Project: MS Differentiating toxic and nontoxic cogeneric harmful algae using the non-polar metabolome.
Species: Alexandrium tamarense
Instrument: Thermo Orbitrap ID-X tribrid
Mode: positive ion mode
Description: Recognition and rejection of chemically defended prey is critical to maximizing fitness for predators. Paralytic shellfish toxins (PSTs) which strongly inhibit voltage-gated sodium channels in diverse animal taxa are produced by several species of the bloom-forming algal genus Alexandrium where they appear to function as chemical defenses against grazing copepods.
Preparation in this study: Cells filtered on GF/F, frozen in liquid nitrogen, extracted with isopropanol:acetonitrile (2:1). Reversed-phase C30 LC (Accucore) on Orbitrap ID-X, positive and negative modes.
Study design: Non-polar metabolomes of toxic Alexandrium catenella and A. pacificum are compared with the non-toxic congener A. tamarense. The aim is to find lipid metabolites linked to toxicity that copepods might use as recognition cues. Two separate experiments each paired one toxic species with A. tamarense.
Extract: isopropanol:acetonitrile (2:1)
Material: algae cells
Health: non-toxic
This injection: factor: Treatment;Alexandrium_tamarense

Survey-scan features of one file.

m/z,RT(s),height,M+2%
319.173,47,1.6e6,-
239.149,47,1.4e6,-
200.165,47,1.2e6,-
372.259,47,1.2e6,-
555.278,47,1.2e6,-
321.137,47,1.2e6,-
539.304,47,1.1e6,-
583.330,47,9.8e5,-
905.680,47,9.7e5,-
415.254,47,9.6e5,-
599.304,47,8.3e5,-
343.034,47,7.5e5,-
267.014,47,6.8e5,-
416.285,47,6.5e5,-
328.233,47,6.5e5,-
332.129,47,6.3e5,-
335.002,47,6.2e5,-
643.330,47,6.1e5,-
169.110,47,6.1e5,-
445.288,47,5.7e5,-
475.325,47,5.2e5,-
321.131,47,5.2e5,-
459.280,47,5.0e5,-
430.283,47,4.4e5,-
385.243,47,2.8e6,-
798.506,47,2.6e6,12
386.275,47,2.4e6,-
511.251,47,1.7e6,-
430.301,47,1.7e6,-
696.538,47,1.4e6,-
340.259,47,1.0e6,-
207.186,47,7.5e5,-
474.327,47,7.5e5,-
270.191,47,7.0e5,-
335.147,47,6.8e5,-
498.401,47,6.7e5,-
518.353,47,6.5e5,-
408.270,47,6.3e5,-
460.312,47,6.1e5,-
173.449,47,5.9e5,-
285.025,47,5.9e5,-
386.257,47,5.8e5,-
450.282,47,5.4e5,-
724.570,48,2.3e6,9
453.845,48,1.9e6,-
216.123,48,1.4e6,-
253.165,48,9.9e5,-
258.097,48,6.6e5,-
276.108,48,5.6e5,-
204.123,48,4.5e5,-
244.118,48,4.4e5,-
298.222,48,4.3e5,-
562.380,48,4.0e5,-
227.175,48,1.0e6,-
195.061,48,7.2e5,-
242.139,48,4.7e5,-
386.269,49,2.1e6,-
342.249,49,1.3e6,-
332.170,49,6.9e5,-
384.290,49,6.4e5,-
464.279,49,6.2e5,-
410.305,49,5.2e5,-
426.249,49,4.5e5,-
233.201,49,4.4e5,-
388.197,50,1.1e6,-
256.082,50,1.0e6,-
374.181,50,4.5e5,-
344.170,50,4.2e5,-
400.233,50,3.8e5,-
232.154,50,5.7e5,-
424.233,50,4.9e5,67
343.139,50,4.4e5,-
209.201,50,4.0e5,-
316.175,50,3.7e5,-
239.103,51,1.5e6,-
412.285,51,6.8e5,-
412.233,51,5.5e5,-
608.343,51,5.1e5,-
372.202,51,5.0e5,-
610.359,51,4.7e5,-
370.222,51,3.7e5,-
284.161,51,1.7e6,-
344.207,51,1.5e6,-
207.076,51,1.1e6,-
239.128,51,1.0e6,-
291.123,51,8.3e5,-
256.129,51,7.4e5,-
732.396,51,5.3e5,-
340.139,51,4.7e5,-
354.984,51,4.6e5,-
426.212,51,4.5e5,-
364.212,51,4.3e5,-
748.390,51,4.2e5,-
372.165,51,4.2e5,-
560.343,52,2.7e6,-
387.166,52,2.1e6,-
432.224,52,2.0e6,-
714.385,52,9.7e5,-
267.123,52,8.0e5,-
730.380,52,8.0e5,-
417.223,52,6.4e5,-
414.195,52,6.0e5,-
574.359,52,5.9e5,-
246.170,52,5.5e5,-
474.271,52,4.3e5,-
746.375,52,4.2e5,-
249.112,52,4.7e5,-
398.254,52,4.2e5,-
489.269,53,6.4e5,-
410.217,53,4.8e5,-
281.138,53,4.0e5,-
351.180,53,1.9e6,-
347.149,53,1.5e6,-
534.327,53,6.9e5,-
466.280,53,4.6e5,-
336.228,53,4.4e5,-
275.139,54,8.9e5,-
396.238,55,9.4e5,-
237.149,55,9.1e5,-
171.149,55,5.0e5,-
348.326,55,7.0e5,-
257.128,55,6.7e5,-
528.374,56,5.7e5,-
376.233,56,4.8e5,-
445.254,56,4.1e5,-
432.259,56,8.1e5,-
484.348,56,5.4e5,-
451.165,56,5.2e5,-
600.411,56,5.2e5,-
506.361,56,5.1e5,-
994.688,56,4.7e5,-
550.387,56,4.2e5,-
346.310,56,4.1e5,-
950.662,57,7.4e5,24
324.217,57,4.0e5,-
862.610,57,1.7e6,14
906.636,57,1.2e6,15
531.280,57,7.0e5,-
642.479,57,6.5e5,-
462.335,57,3.9e5,-
774.558,58,2.2e6,10
818.584,58,2.2e6,12
553.262,58,2.1e6,-
730.531,58,1.9e6,10
686.505,58,1.3e6,7
528.353,58,6.8e5,-
619.479,58,5.9e5,-
263.164,58,4.7e5,-
271.169,58,4.5e5,-
283.154,59,1.4e6,-
334.238,59,8.3e5,-
328.212,59,7.9e5,-
223.133,59,6.8e5,-
289.180,59,5.9e5,-
273.123,59,4.6e5,-
382.259,60,6.4e5,-
228.196,60,4.2e5,-
291.195,60,4.9e5,-
712.369,60,4.3e5,-
552.353,60,4.2e5,-
326.952,60,4.1e5,-
420.274,60,3.7e5,-
343.188,61,1.6e6,-
257.128,61,5.3e5,-
500.379,61,4.4e5,-
726.421,61,4.0e5,-
578.369,62,1.6e6,-
420.296,62,6.0e5,-
698.390,62,5.5e5,-
896.500,62,4.6e5,17
309.087,62,3.8e5,-
576.353,62,9.2e5,-
602.390,62,3.7e5,-
649.467,63,4.3e5,-
594.364,63,9.3e5,6
671.449,63,3.8e5,-
271.144,63,3.7e5,-
463.364,65,3.2e6,3
393.286,65,2.0e6,-
421.317,65,1.9e6,3
376.259,65,1.3e6,-
271.144,65,7.4e5,-
225.196,66,8.9e5,-
269.295,66,6.4e5,-
558.421,66,3.8e5,-
682.395,66,1.1e6,9
710.426,66,9.7e5,12
343.296,66,4.5e5,-
514.359,67,3.8e5,-
702.494,68,1.0e6,12
500.301,68,5.4e5,-
503.312,69,2.2e6,-
442.259,69,1.6e6,4
516.332,69,1.3e6,-
437.193,69,1.2e6,-
397.201,69,1.1e6,-
459.249,69,9.7e5,-
488.301,69,6.5e5,-
486.266,69,5.7e5,-
1069.716,69,4.7e5,28
